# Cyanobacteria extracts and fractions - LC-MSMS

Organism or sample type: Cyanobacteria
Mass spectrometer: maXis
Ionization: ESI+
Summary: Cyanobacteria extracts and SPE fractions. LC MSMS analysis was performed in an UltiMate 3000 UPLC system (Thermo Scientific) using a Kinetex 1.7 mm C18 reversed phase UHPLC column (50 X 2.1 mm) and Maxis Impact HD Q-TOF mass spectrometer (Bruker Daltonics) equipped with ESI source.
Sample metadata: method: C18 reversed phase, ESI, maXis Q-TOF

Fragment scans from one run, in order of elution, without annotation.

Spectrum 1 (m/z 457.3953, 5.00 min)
457.3947 | 100%; 116.0446 | 35%; 398.3190 | 34%; 158.0594 | 24%; 380.3087 | 18%; 399.3228 | 9%; 381.3103 | 7%; 112.0491 | 5%; 70.0333 | 4%; 354.3292 | 2%; 88.0463 | 2%; 114.0288 | 2%; 117.0490 | 2%; 159.0620 | 2%; 282.2666 | 2%; 334.3010 | 2%; 336.3154 | 1%; 175.1235 | 1%; 71.0170 | 1%; 97.0724 | 1%

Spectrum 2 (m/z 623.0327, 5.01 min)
623.0323 | 100%; 540.0040 | 79%; 477.9850 | 29%; 558.0154 | 25%; 475.9902 | 16%; 393.9634 | 15%; 455.9827 | 15%; 541.0085 | 10%; 415.9658 | 10%; 331.9438 | 9%; 413.9705 | 8%; 351.9502 | 6%; 457.9787 | 5%; 289.9305 | 5%

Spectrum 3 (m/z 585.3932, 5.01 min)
493.3287 | 100%; 585.3960 | 74%; 203.1241 | 50%; 165.0691 | 46%; 494.3293 | 42%; 221.1359 | 38%; 119.0590 | 37%; 133.0769 | 33%; 159.0954 | 32%; 209.1153 | 32%; 171.0961 | 29%; 183.0981 | 27%; 185.1125 | 26%; 169.0801 | 22%; 151.0554 | 21%; 173.1113 | 21%; 435.2814 | 21%; 163.0910 | 20%; 107.0564 | 19%; 157.0795 | 19%; 196.1050 | 18%; 313.2034 | 17%

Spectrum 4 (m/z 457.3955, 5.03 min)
457.3958 | 100%; 116.0446 | 39%; 398.3200 | 34%; 158.0597 | 24%; 380.3068 | 20%; 399.3207 | 8%; 112.0493 | 6%; 70.0333 | 6%; 381.3113 | 4%; 117.0485 | 4%; 88.0466 | 3%; 71.0169 | 3%; 114.0288 | 2%; 334.3008 | 2%; 97.0723 | 2%; 159.0625 | 2%; 354.3292 | 2%

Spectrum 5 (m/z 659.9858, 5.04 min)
657.5078 | 100%; 380.3070 | 39%; 656.4023 | 17%; 657.4065 | 15%; 381.3111 | 13%; 116.0445 | 11%; 149.0724 | 10%; 221.1369 | 6%; 439.3864 | 6%; 157.0761 | 6%; 657.3287 | 6%; 234.1484 | 5%; 151.0523 | 5%; 119.0602 | 5%; 523.3146 | 4%; 147.0557 | 4%

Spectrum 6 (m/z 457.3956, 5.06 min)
457.3958 | 100%; 116.0437 | 33%; 398.3192 | 27%; 380.3070 | 20%; 158.0588 | 19%; 399.3251 | 8%; 381.3184 | 3%; 265.2386 | 3%; 334.3015 | 3%; 300.2773 | 3%; 217.1318 | 2%; 98.0344 | 2%; 113.0522 | 2%; 175.1266 | 2%; 140.0443 | 2%; 302.2392 | 2%; 440.2059 | 2%; 95.0562 | 2%; 112.0520 | 1%; 130.9808 | 1%; 336.3117 | 1%; 454.3644 | 1%

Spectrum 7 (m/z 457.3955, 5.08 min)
457.3965 | 100%; 116.0451 | 31%; 158.0582 | 24%; 398.3199 | 23%; 380.3098 | 12%; 399.3230 | 10%; 129.0791 | 9%; 112.0492 | 7%; 381.3109 | 5%; 159.0648 | 5%; 70.0346 | 4%; 455.3766 | 4%; 217.1395 | 4%; 130.9777 | 3%; 88.0468 | 3%; 370.0613 | 3%; 224.9272 | 3%; 400.3253 | 3%; 185.0764 | 3%; 97.0714 | 3%; 175.1264 | 3%; 336.3183 | 3%

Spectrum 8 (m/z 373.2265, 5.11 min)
373.2257 | 100%; 331.1801 | 38%; 254.9071 | 6%; 371.1699 | 5%; 162.8969 | 5%; 371.1490 | 5%; 130.9765 | 5%; 353.9536 | 4%; 309.9388 | 4%; 287.9393 | 4%; 125.9672 | 4%; 246.9115 | 3%

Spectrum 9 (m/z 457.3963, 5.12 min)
457.3949 | 100%; 398.3207 | 35%; 116.0446 | 29%; 399.3207 | 13%; 84.0511 | 13%; 380.3044 | 12%; 130.9766 | 12%; 158.0583 | 11%; 266.1158 | 7%; 259.8397 | 7%; 185.1107 | 7%

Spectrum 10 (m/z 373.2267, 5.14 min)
373.2246 | 100%; 331.1769 | 20%; 201.1071 | 10%; 247.9205 | 6%; 167.9792 | 5%; 334.9336 | 5%; 189.0713 | 5%; 58.9277 | 5%; 308.9805 | 5%; 371.1763 | 4%; 254.9060 | 4%; 289.9373 | 4%; 313.1683 | 4%; 175.0499 | 4%; 356.9705 | 4%

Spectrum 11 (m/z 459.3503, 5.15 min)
459.3513 | 100%; 457.3974 | 25%; 116.0447 | 11%; 158.0568 | 5%; 256.8886 | 5%; 380.3106 | 5%; 274.9042 | 4%; 133.0777 | 4%; 252.8808 | 4%; 149.1087 | 4%; 329.1711 | 4%; 80.9171 | 4%; 391.1717 | 4%; 159.0616 | 3%; 398.3126 | 3%; 399.3126 | 3%; 399.2208 | 3%

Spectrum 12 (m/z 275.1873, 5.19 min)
191.1242 | 100%; 135.0570 | 30%; 111.0541 | 23%; 192.1276 | 21%; 122.0481 | 16%; 123.0566 | 14%; 159.0962 | 13%; 158.9061 | 12%; 117.0434 | 10%; 165.1072 | 10%; 161.0737 | 8%; 163.0882 | 8%; 149.0739 | 7%; 176.1000 | 7%; 121.0401 | 7%; 145.0801 | 6%; 173.1108 | 6%; 105.0412 | 6%; 217.1419 | 6%; 199.1292 | 6%; 76.9408 | 5%; 148.0657 | 5%

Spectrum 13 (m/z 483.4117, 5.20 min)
483.4120 | 100%; 116.0445 | 49%; 424.3355 | 38%; 158.0585 | 24%; 387.1835 | 15%; 244.1187 | 14%; 406.3239 | 14%; 425.3442 | 8%; 419.1725 | 7%; 114.0318 | 6%; 327.1540 | 6%; 159.0614 | 6%; 112.0531 | 6%; 407.3404 | 6%; 134.0752 | 6%; 380.3426 | 4%; 133.0755 | 4%; 308.2741 | 3%; 157.0821 | 3%; 70.0339 | 3%; 363.3444 | 3%; 360.3133 | 3%

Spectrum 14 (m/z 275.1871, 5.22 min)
191.1241 | 100%; 111.0539 | 21%; 123.0550 | 17%; 135.0563 | 16%; 192.1272 | 10%; 176.1005 | 9%; 145.0790 | 7%; 121.0750 | 6%; 163.0911 | 6%; 161.0748 | 5%; 122.0477 | 5%; 131.0609 | 5%; 121.0402 | 5%; 93.0409 | 4%; 159.0950 | 4%; 147.0937 | 4%

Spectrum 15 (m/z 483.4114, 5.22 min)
483.4113 | 100%; 116.0445 | 34%; 424.3348 | 34%; 158.0593 | 20%; 406.3233 | 16%; 425.3401 | 12%; 104.0789 | 6%; 184.0541 | 5%; 407.3269 | 5%; 112.0492 | 3%; 124.9744 | 2%; 70.0337 | 2%; 380.3422 | 2%; 95.0566 | 2%; 114.0275 | 2%; 117.0484 | 2%; 86.0655 | 2%; 393.2892 | 2%; 426.3402 | 1%

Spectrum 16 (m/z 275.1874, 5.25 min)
191.1239 | 100%; 135.0568 | 26%; 111.0540 | 25%; 123.0554 | 20%; 192.1283 | 13%; 122.0465 | 10%; 176.0994 | 10%; 163.0906 | 7%; 145.0781 | 7%; 149.0726 | 6%; 121.0391 | 6%; 93.0421 | 6%; 105.0422 | 5%; 161.0744 | 4%; 121.0754 | 4%

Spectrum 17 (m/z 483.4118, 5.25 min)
483.4117 | 100%; 116.0448 | 34%; 424.3364 | 32%; 158.0593 | 19%; 406.3247 | 16%; 425.3391 | 9%; 407.3300 | 5%; 112.0484 | 3%; 114.0298 | 3%; 380.3450 | 3%; 184.0541 | 2%; 95.0565 | 2%; 70.0332 | 2%; 117.0476 | 2%

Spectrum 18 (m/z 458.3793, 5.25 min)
458.3796 | 100%; 398.2563 | 23%; 189.0721 | 5%; 399.2608 | 5%; 399.2099 | 3%; 339.1859 | 3%; 207.0839 | 3%; 311.1888 | 2%; 236.1325 | 2%; 433.1906 | 2%; 329.2318 | 2%; 218.1218 | 2%; 397.1686 | 2%; 116.0437 | 2%; 321.1117 | 2%; 163.0869 | 2%; 247.1359 | 1%; 321.1749 | 1%; 309.0963 | 1%; 440.3647 | 1%; 146.9814 | 1%

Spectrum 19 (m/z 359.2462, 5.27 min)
359.2468 | 100%; 165.0710 | 10%; 109.0736 | 9%; 197.1168 | 7%; 169.0794 | 7%; 145.0782 | 7%; 129.0455 | 7%; 119.0569 | 6%; 123.0553 | 6%; 357.1951 | 5%; 183.0984 | 5%; 357.1569 | 5%; 163.0530 | 5%; 171.0931 | 5%; 157.0808 | 5%; 105.0419 | 5%; 159.0961 | 5%; 133.0436 | 5%; 81.0421 | 4%; 103.0247 | 4%; 131.0614 | 4%; 145.0370 | 4%

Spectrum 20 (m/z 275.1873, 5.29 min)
191.1235 | 100%; 135.0576 | 17%; 192.1270 | 16%; 111.0538 | 16%; 123.0545 | 12%; 176.1000 | 9%; 91.0247 | 7%; 121.0749 | 7%; 131.0605 | 7%; 119.0595 | 6%; 93.0422 | 5%; 205.1040 | 5%; 163.0894 | 5%; 145.0785 | 5%; 107.0605 | 4%; 173.1104 | 4%; 121.0391 | 4%; 122.0484 | 4%

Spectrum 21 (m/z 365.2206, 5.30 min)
205.1022 | 100%; 365.2210 | 57%; 206.1065 | 12%

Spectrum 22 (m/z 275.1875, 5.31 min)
191.1241 | 100%; 135.0562 | 29%; 123.0547 | 16%; 192.1276 | 12%; 111.0536 | 11%; 176.0987 | 9%; 133.0765 | 7%; 105.0434 | 6%; 122.0471 | 6%; 107.0588 | 6%; 121.0406 | 6%; 93.0413 | 5%; 163.0902 | 5%; 131.0604 | 5%; 121.0764 | 5%; 148.0642 | 4%; 136.0583 | 4%; 149.0733 | 4%; 161.0754 | 4%; 119.0607 | 4%

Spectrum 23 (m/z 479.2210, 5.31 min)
433.1889 | 100%; 451.1985 | 88%; 440.1219 | 40%; 415.1774 | 34%; 449.1602 | 31%; 434.1893 | 23%; 379.1526 | 22%; 397.1660 | 22%; 442.1206 | 19%; 472.1784 | 17%; 452.2033 | 16%; 395.2038 | 14%; 474.2109 | 12%; 441.1272 | 12%; 411.1252 | 11%; 416.1758 | 10%; 453.2030 | 9%; 454.1660 | 9%; 417.0944 | 9%; 380.1525 | 9%; 435.1845 | 8%; 450.1632 | 8%

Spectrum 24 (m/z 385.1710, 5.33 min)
385.1705 | 100%; 383.2679 | 24%; 91.0248 | 8%; 197.0626 | 5%; 92.0296 | 4%; 359.2137 | 3%; 105.0423 | 3%; 360.2202 | 3%; 325.2012 | 3%; 107.0578 | 3%; 341.2015 | 2%; 280.9865 | 2%; 145.0782 | 2%; 235.1193 | 2%; 121.0754 | 2%; 342.2089 | 2%; 379.1517 | 2%; 114.0272 | 1%; 147.0562 | 1%; 157.0789 | 1%; 333.2383 | 1%; 146.0818 | 1%

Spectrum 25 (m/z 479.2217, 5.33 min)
451.1971 | 100%; 433.1864 | 89%; 415.1768 | 32%; 449.1579 | 32%; 452.2032 | 21%; 379.1525 | 20%; 434.1919 | 20%; 397.1635 | 18%; 440.1201 | 12%; 442.1222 | 12%; 474.2130 | 11%; 472.1769 | 9%; 453.1979 | 9%; 450.1640 | 9%; 411.1252 | 9%; 431.1491 | 8%; 359.1850 | 8%; 454.1694 | 8%; 234.0450 | 6%; 412.1227 | 6%; 441.1206 | 6%; 456.2003 | 6%

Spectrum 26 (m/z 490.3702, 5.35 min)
490.3700 | 100%; 104.0796 | 57%; 132.0777 | 19%; 105.0829 | 4%

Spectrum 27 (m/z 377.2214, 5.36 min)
377.2219 | 100%; 335.1726 | 32%; 375.2411 | 12%; 336.1754 | 5%; 333.1951 | 2%; 276.9930 | 2%

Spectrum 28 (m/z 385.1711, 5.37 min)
385.1703 | 100%; 383.2691 | 62%; 347.2084 | 6%; 323.1866 | 5%; 383.2116 | 4%; 197.0614 | 4%; 157.0793 | 4%; 170.9888 | 4%; 327.2183 | 3%; 129.0443 | 3%; 213.1068 | 3%; 105.0439 | 3%; 121.0730 | 3%; 95.0539 | 3%; 91.0250 | 3%; 92.0305 | 2%

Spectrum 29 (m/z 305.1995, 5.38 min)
305.1994 | 100%; 125.0345 | 45%; 153.0322 | 24%; 167.0490 | 17%; 168.0567 | 16%; 154.0395 | 12%; 181.0656 | 10%; 126.0399 | 9%; 97.0365 | 7%; 107.0579 | 6%; 217.1795 | 6%; 95.0572 | 6%; 155.0474 | 6%; 82.9829 | 6%; 139.0521 | 6%; 81.0394 | 6%; 195.0823 | 5%; 93.0411 | 5%; 109.0380 | 4%; 109.0740 | 4%; 111.0167 | 4%; 121.0762 | 4%

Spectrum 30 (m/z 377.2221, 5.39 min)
375.2422 | 100%; 377.2220 | 94%; 335.1709 | 31%; 333.1934 | 24%; 145.0779 | 9%; 296.1657 | 9%; 276.9943 | 8%; 334.1963 | 7%; 295.0037 | 6%; 117.0431 | 6%; 336.1787 | 5%; 169.0826 | 5%; 133.0764 | 5%; 297.1658 | 5%; 147.0941 | 4%

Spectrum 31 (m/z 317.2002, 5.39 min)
317.1999 | 100%; 125.0341 | 22%; 119.0589 | 17%; 105.0426 | 16%; 139.0155 | 15%; 83.0184 | 15%; 133.0764 | 14%; 95.0565 | 13%; 121.0761 | 12%; 153.0312 | 11%; 157.0793 | 10%; 111.0181 | 10%; 169.0791 | 10%; 107.0582 | 10%; 147.0937 | 9%; 131.0607 | 9%; 93.0412 | 9%; 167.0493 | 9%; 145.0773 | 9%; 123.0561 | 9%; 147.0582 | 8%; 171.0949 | 8%

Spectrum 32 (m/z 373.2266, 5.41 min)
373.2257 | 100%; 371.2698 | 31%; 331.1766 | 19%; 105.0431 | 13%; 333.1945 | 11%; 371.2130 | 9%; 95.0574 | 5%; 145.0779 | 4%; 81.0398 | 4%; 117.0464 | 4%; 134.0695 | 4%; 131.0607 | 4%; 332.1794 | 4%; 113.0320 | 4%; 157.0768 | 3%; 91.0256 | 3%; 143.0600 | 3%; 183.0958 | 3%; 371.3405 | 3%; 137.0262 | 2%; 129.0451 | 2%; 133.0438 | 2%

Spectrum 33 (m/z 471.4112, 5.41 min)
471.4110 | 100%; 412.3358 | 55%; 130.0615 | 45%; 172.0762 | 27%; 394.3241 | 19%; 413.3383 | 18%; 395.3283 | 6%; 128.0460 | 5%; 112.0493 | 5%; 88.0101 | 5%; 131.0648 | 4%; 113.0335 | 4%; 452.3087 | 4%; 70.0328 | 3%; 173.0794 | 3%; 414.3426 | 2%

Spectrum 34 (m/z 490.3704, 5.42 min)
490.3708 | 100%; 104.0797 | 58%; 132.0780 | 17%; 239.2221 | 5%; 313.2629 | 3%; 105.0838 | 3%; 133.0789 | 3%

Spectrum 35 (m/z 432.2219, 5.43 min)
432.2216 | 100%; 429.3128 | 11%; 396.2443 | 8%; 430.3169 | 4%; 397.2480 | 2%; 147.0573 | 2%; 156.0120 | 1%; 211.1084 | 1%; 391.2412 | 1%; 137.9973 | 1%

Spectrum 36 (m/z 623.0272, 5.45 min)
623.0303 | 100%; 540.0039 | 74%; 477.9854 | 28%; 589.0372 | 26%; 558.0154 | 22%; 553.0613 | 21%; 551.0632 | 20%; 587.0414 | 18%; 393.9634 | 16%; 475.9909 | 15%; 455.9827 | 14%; 413.9697 | 10%; 415.9663 | 9%; 331.9443 | 8%; 591.0352 | 8%; 541.0065 | 8%; 289.9310 | 6%; 351.9519 | 5%; 588.0443 | 5%; 552.0668 | 5%; 555.0566 | 4%; 590.0425 | 4%

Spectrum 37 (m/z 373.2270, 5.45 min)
373.2264 | 100%; 371.3362 | 72%; 371.2681 | 43%; 331.1768 | 21%; 136.0391 | 17%; 119.0598 | 12%; 95.0588 | 11%; 129.0462 | 11%; 91.0269 | 9%; 148.0881 | 8%; 105.0432 | 7%; 113.0321 | 7%; 149.0366 | 6%; 333.1923 | 6%; 121.0768 | 6%; 133.0770 | 6%; 117.0445 | 6%; 371.2068 | 6%; 177.0703 | 5%; 155.0644 | 5%; 93.0400 | 5%; 159.0610 | 5%

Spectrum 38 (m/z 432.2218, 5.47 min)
211.1089 | 100%; 223.0124 | 23%; 429.3128 | 23%; 187.0327 | 16%; 180.0641 | 14%; 123.0550 | 13%; 212.1117 | 9%; 430.3158 | 9%; 225.0094 | 9%; 365.1368 | 7%; 127.0063 | 7%; 432.2202 | 7%; 159.0357 | 6%; 151.0523 | 5%

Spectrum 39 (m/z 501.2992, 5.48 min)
256.1559 | 100%; 239.1274 | 36%; 433.1878 | 30%; 466.3259 | 29%; 434.2993 | 22%; 257.1567 | 19%; 415.1768 | 18%; 238.1436 | 14%; 451.1993 | 14%; 467.3298 | 9%; 435.3028 | 7%; 379.1539 | 7%; 397.1642 | 7%; 434.1905 | 7%; 240.1313 | 6%; 452.3104 | 6%; 197.1143 | 5%; 221.1156 | 5%; 195.0977 | 5%; 499.3671 | 4%

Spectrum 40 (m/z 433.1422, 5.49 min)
211.1090 | 100%; 223.0125 | 19%; 187.0328 | 18%; 180.0645 | 16%; 123.0551 | 16%; 225.0097 | 11%; 212.1123 | 11%; 159.0353 | 7%; 127.0061 | 6%; 365.1366 | 6%; 151.0531 | 6%; 189.0302 | 5%; 430.3161 | 4%; 154.0463 | 4%

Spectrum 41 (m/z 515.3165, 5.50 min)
515.3162 | 100%; 104.0796 | 11%; 132.0779 | 4%; 266.1328 | 3%; 275.1379 | 3%; 156.0145 | 2%; 293.0423 | 1%; 512.3080 | 1%; 353.2570 | 1%; 512.8085 | 1%; 311.0534 | 1%; 431.2789 | 1%; 431.7792 | 1%; 185.0229 | 1%; 105.0829 | 1%

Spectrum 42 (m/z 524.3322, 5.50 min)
506.3206 | 100%; 524.3323 | 100%; 382.2274 | 96%; 507.3234 | 46%; 383.2302 | 26%; 236.1328 | 13%; 105.0428 | 11%; 522.4228 | 8%; 121.0394 | 4%; 508.3239 | 4%; 435.2960 | 4%

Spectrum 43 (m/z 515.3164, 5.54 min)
515.3163 | 100%; 266.1317 | 3%; 156.0143 | 3%; 275.1377 | 2%; 104.0797 | 2%; 293.0429 | 1%; 311.0554 | 1%; 512.3068 | 1%; 512.8096 | 1%; 132.0780 | 1%; 331.2056 | 1%; 147.0082 | 1%; 130.9778 | 1%; 158.9742 | 1%; 431.2783 | 1%; 185.0216 | 1%

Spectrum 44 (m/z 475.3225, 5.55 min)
473.3409 | 100%; 236.1331 | 22%; 313.2624 | 20%; 383.2715 | 20%; 472.3949 | 20%; 127.0142 | 14%; 473.3971 | 13%; 109.0015 | 12%; 239.2225 | 11%; 95.0569 | 9%; 384.2751 | 6%; 81.0032 | 6%; 85.0715 | 6%; 97.0000 | 6%; 99.0158 | 5%; 109.0745 | 5%; 314.2640 | 5%; 183.0452 | 4%; 84.9988 | 4%

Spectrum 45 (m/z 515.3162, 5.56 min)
515.3160 | 100%; 275.1376 | 2%; 266.1320 | 2%; 104.0797 | 2%; 156.0149 | 1%; 293.0422 | 1%; 512.3081 | 1%; 331.2079 | 1%; 132.0789 | 1%; 512.8074 | 1%; 513.3500 | 1%; 311.0524 | 1%; 130.9766 | 1%; 158.9755 | 1%; 431.2795 | 1%; 313.1928 | 1%

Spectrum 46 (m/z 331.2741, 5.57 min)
95.0572 | 100%; 109.0742 | 54%; 81.0394 | 44%; 313.2645 | 38%; 85.0716 | 31%; 257.2335 | 23%; 83.0557 | 18%; 71.0538 | 18%; 97.0733 | 16%; 123.0916 | 16%; 239.2218 | 16%; 137.1097 | 10%; 67.0213 | 7%; 69.0379 | 6%; 89.0321 | 6%; 275.2428 | 5%; 165.1441 | 5%; 260.2233 | 5%; 121.0775 | 5%; 314.2700 | 4%; 135.0923 | 4%; 96.0619 | 4%

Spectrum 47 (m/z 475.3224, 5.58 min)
472.3950 | 100%; 473.3978 | 56%; 473.3408 | 55%; 236.1339 | 22%; 313.2632 | 11%; 109.0021 | 6%; 383.2725 | 5%; 239.2231 | 5%; 127.0137 | 4%

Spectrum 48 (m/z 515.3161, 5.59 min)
515.3161 | 100%; 104.0795 | 3%; 513.3489 | 1%; 275.1392 | 1%; 156.0137 | 1%; 459.2834 | 1%; 132.0769 | 1%; 266.1324 | 1%; 185.0218 | 1%; 512.3027 | 1%

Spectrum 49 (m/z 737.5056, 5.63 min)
737.5045 | 100%; 313.2612 | 1%

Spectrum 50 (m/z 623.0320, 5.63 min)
623.0317 | 100%; 540.0041 | 80%; 477.9838 | 31%; 558.0146 | 26%; 475.9897 | 17%; 393.9638 | 16%; 455.9814 | 13%; 413.9711 | 9%; 415.9661 | 9%; 541.0074 | 8%; 331.9447 | 7%; 351.9524 | 6%; 289.9307 | 4%; 457.9771 | 4%; 478.9814 | 4%; 395.9598 | 4%

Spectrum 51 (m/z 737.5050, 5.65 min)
737.5045 | 100%; 313.2636 | 1%

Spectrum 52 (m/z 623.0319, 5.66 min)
623.0317 | 100%; 540.0035 | 84%; 477.9854 | 28%; 558.0134 | 27%; 393.9628 | 17%; 455.9829 | 16%; 475.9877 | 15%; 415.9670 | 11%; 413.9711 | 11%; 541.0068 | 10%; 331.9442 | 8%; 351.9521 | 5%; 457.9787 | 5%; 287.9363 | 4%

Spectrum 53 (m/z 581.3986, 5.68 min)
489.3325 | 100%; 581.3978 | 73%; 221.1353 | 59%; 165.0704 | 57%; 171.0970 | 49%; 203.1256 | 49%; 209.1149 | 44%; 185.1127 | 39%; 197.1149 | 38%; 157.0791 | 38%; 183.0957 | 34%; 145.0782 | 33%; 119.0606 | 30%; 137.0737 | 29%; 211.1306 | 28%; 159.0949 | 26%; 151.0533 | 26%; 121.0753 | 25%; 105.0427 | 24%; 380.3070 | 24%; 143.0628 | 24%; 133.0763 | 23%

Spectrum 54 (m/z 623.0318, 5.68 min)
623.0315 | 100%; 540.0038 | 75%; 477.9861 | 27%; 558.0156 | 25%; 475.9895 | 17%; 393.9649 | 16%; 455.9823 | 13%; 413.9694 | 10%; 415.9661 | 9%; 541.0081 | 8%; 331.9441 | 7%; 351.9517 | 6%; 457.9794 | 5%; 289.9307 | 5%; 478.9823 | 4%

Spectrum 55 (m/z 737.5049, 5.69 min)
737.5051 | 100%; 735.5156 | 1%; 313.2619 | 1%; 184.0546 | 1%; 615.4728 | 1%; 343.2190 | 1%; 734.4772 | 1%; 705.2931 | 1%; 735.4368 | 1%; 262.9094 | 1%; 633.4838 | 1%; 426.2689 | 1%; 669.5109 | 1%

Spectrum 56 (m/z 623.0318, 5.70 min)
623.0316 | 100%; 540.0031 | 96%; 477.9846 | 34%; 558.0144 | 30%; 393.9642 | 23%; 475.9884 | 20%; 455.9821 | 19%; 413.9702 | 15%; 415.9654 | 11%; 331.9431 | 10%; 541.0060 | 9%; 351.9521 | 7%; 289.9300 | 6%; 457.9795 | 5%; 269.9241 | 5%; 290.9157 | 5%; 478.9822 | 4%; 287.9347 | 4%; 395.9590 | 4%; 353.9453 | 4%; 373.9565 | 4%

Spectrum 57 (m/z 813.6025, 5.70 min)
813.6034 | 100%; 811.5864 | 32%; 402.2936 | 24%; 461.3700 | 7%; 403.2967 | 7%; 810.5726 | 5%; 795.5902 | 4%; 479.3814 | 4%; 116.0445 | 4%; 793.5767 | 3%; 462.3706 | 2%; 796.5956 | 2%; 309.0653 | 2%; 420.3034 | 2%; 184.0536 | 1%; 400.2767 | 1%

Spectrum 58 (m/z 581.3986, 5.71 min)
489.3333 | 100%; 581.3951 | 98%; 203.1261 | 93%; 165.0692 | 88%; 209.1151 | 64%; 157.0791 | 61%; 221.1372 | 54%; 183.0965 | 49%; 197.1146 | 44%; 235.1314 | 43%; 207.1188 | 42%; 159.0948 | 41%; 221.1158 | 39%; 137.0707 | 38%; 490.3367 | 38%; 121.0753 | 37%; 189.1071 | 36%; 145.0788 | 35%; 143.0620 | 35%; 207.0979 | 35%; 185.1112 | 34%; 119.0590 | 34%

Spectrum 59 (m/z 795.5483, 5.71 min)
795.5482 | 100%; 793.5369 | 6%; 184.0542 | 1%; 792.5956 | 1%

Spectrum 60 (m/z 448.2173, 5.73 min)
448.2176 | 100%; 250.1635 | 20%; 446.2817 | 3%; 203.0492 | 3%; 251.1666 | 3%; 163.0541 | 3%; 412.2375 | 2%; 232.1509 | 2%; 142.0634 | 1%

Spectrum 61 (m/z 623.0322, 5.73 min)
623.0323 | 100%; 540.0041 | 80%; 477.9847 | 29%; 558.0157 | 25%; 393.9640 | 16%; 475.9901 | 15%; 455.9828 | 14%; 413.9698 | 11%; 415.9660 | 10%; 331.9432 | 8%; 541.0059 | 8%; 457.9794 | 6%; 351.9521 | 5%; 289.9320 | 4%; 353.9477 | 4%

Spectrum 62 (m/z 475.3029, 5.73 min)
475.3022 | 100%; 472.2937 | 5%; 472.7947 | 4%; 133.0629 | 2%; 472.3951 | 1%; 473.3022 | 1%; 473.4014 | 1%; 89.0304 | 1%; 473.3448 | 1%; 177.0918 | 1%

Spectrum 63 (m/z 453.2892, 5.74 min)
453.2878 | 100%; 450.2153 | 20%; 451.2180 | 16%; 450.2796 | 6%; 450.7802 | 4%; 250.1628 | 3%; 133.0620 | 3%; 89.0302 | 3%; 451.2795 | 2%; 251.1656 | 2%; 186.0967 | 1%; 105.0439 | 1%; 177.0904 | 1%
